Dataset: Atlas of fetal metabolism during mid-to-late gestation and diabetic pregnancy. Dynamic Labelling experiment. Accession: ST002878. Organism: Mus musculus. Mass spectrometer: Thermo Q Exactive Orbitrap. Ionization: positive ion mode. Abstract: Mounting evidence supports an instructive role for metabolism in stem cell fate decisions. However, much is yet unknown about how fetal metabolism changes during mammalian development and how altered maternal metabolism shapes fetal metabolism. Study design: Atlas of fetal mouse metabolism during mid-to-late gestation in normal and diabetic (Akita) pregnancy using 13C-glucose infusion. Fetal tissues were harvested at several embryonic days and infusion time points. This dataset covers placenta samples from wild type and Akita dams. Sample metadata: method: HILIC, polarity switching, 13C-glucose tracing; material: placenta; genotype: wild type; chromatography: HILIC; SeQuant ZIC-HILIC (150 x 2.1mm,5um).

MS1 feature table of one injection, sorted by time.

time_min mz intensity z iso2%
15.97 728.5207 8.5e3 - -
15.97 760.6358 8.4e3 - -
15.97 338.8309 7.8e3 - -
15.97 351.0983 7.5e3 - -
15.97 391.1615 7.4e3 - -
15.97 692.5640 7.1e3 - -
15.97 299.9463 7.1e3 - -
15.97 156.0419 6.6e3 - -
15.97 632.5997 6.5e3 - -
15.97 898.5472 6.3e3 - -
15.97 445.1185 6.0e3 - -
15.97 112.8958 5.9e3 - -
15.97 876.5651 5.7e3 - -
15.97 718.6091 5.3e3 - -
15.97 618.6513 5.3e3 - -
15.97 580.6953 4.9e3 - -
15.97 496.6866 4.7e3 - -
15.97 185.1169 4.3e3 - -
15.97 191.1638 3.9e3 - -
15.97 96.0892 3.2e3 - -
16.03 836.5477 9.0e3 - -
16.03 738.5904 8.1e3 - -
16.03 112.1082 7.2e3 - -
16.03 712.5466 7.0e3 - -
16.03 792.5185 6.9e3 - -
16.03 137.0708 3.3e3 - -
16.09 536.6807 2.2e4 - -
16.09 576.6344 1.4e4 - -
16.09 544.6671 9.7e3 - -
16.09 838.5458 8.3e3 - -
16.09 594.6447 5.6e3 - -
16.09 518.6982 5.6e3 - -
16.09 776.5451 5.4e3 - -
16.09 114.1189 4.0e3 - -
16.14 558.6626 1.7e4 - -
16.14 620.6628 8.3e3 - -
16.14 682.6613 7.2e3 - -
16.14 696.5725 6.3e3 - -
16.20 338.8051 5.7e4 - -
16.20 420.7506 3.7e4 - -
16.20 476.7172 1.6e4 - -
16.20 340.8034 1.5e4 - -
16.20 542.6887 1.5e4 - -
16.20 482.7510 1.4e4 - -
16.20 422.7483 1.2e4 - -
16.20 560.6604 9.2e3 - -
16.26 322.8312 6.9e4 - -
16.26 200.8935 5.1e4 - -
16.26 404.7769 3.6e4 - -
16.26 388.8028 3.5e4 - -
16.26 284.8369 2.3e4 - -
16.26 444.7692 2.2e4 - -
16.26 156.9453 7.3e3 - -
16.26 212.9116 6.0e3 - -
16.26 277.1790 3.2e3 - -
16.26 188.1281 2.7e3 - -
16.26 138.0660 2.5e3 - -
16.32 266.8650 9.9e4 - -
16.32 306.8573 6.9e4 - -
16.32 372.8290 4.1e4 - -
16.32 428.7952 2.5e4 - -
16.32 494.7667 1.8e4 - -
16.32 268.8631 1.4e4 - -
16.32 196.9378 1.0e4 - -
16.32 182.9487 3.5e3 - -
16.32 238.1793 3.4e3 - -
16.37 290.8835 9.2e4 - -
16.37 184.9197 5.1e4 - -
16.37 412.8212 2.3e4 - -
16.37 478.7929 1.7e4 - -
16.37 312.8991 9.0e3 - -
16.37 584.7574 8.4e3 - -
16.37 180.9037 8.1e3 - -
16.37 202.8855 6.7e3 - -
16.37 282.8880 5.3e3 - -
16.37 456.8110 4.7e3 - -
16.37 376.8368 4.1e3 - -
16.37 316.8703 4.0e3 - -
16.37 288.8881 3.4e3 - -
16.37 312.0245 3.4e3 - -
16.37 102.1280 3.2e3 - -
16.43 356.8550 4.9e4 - -
16.43 396.8476 2.7e4 - -
16.43 462.8189 1.7e4 - -
16.43 568.7826 9.7e3 - -
16.43 242.8779 8.9e3 - -
16.43 334.8732 8.5e3 - -
16.43 502.8111 7.8e3 - -
16.43 418.8551 6.7e3 - -
16.43 224.9119 6.7e3 - -
16.43 440.8372 6.6e3 - -
16.43 292.8820 5.0e3 - -
16.43 218.9068 4.4e3 - -
16.43 338.8522 4.3e3 - -
16.43 212.0746 4.2e3 - -
16.43 177.1272 3.7e3 - -
16.43 377.9959 3.5e3 - -
16.43 139.1228 2.7e3 - -
16.49 90.1111 3.7e3 - -
16.49 546.8006 3.4e3 - -
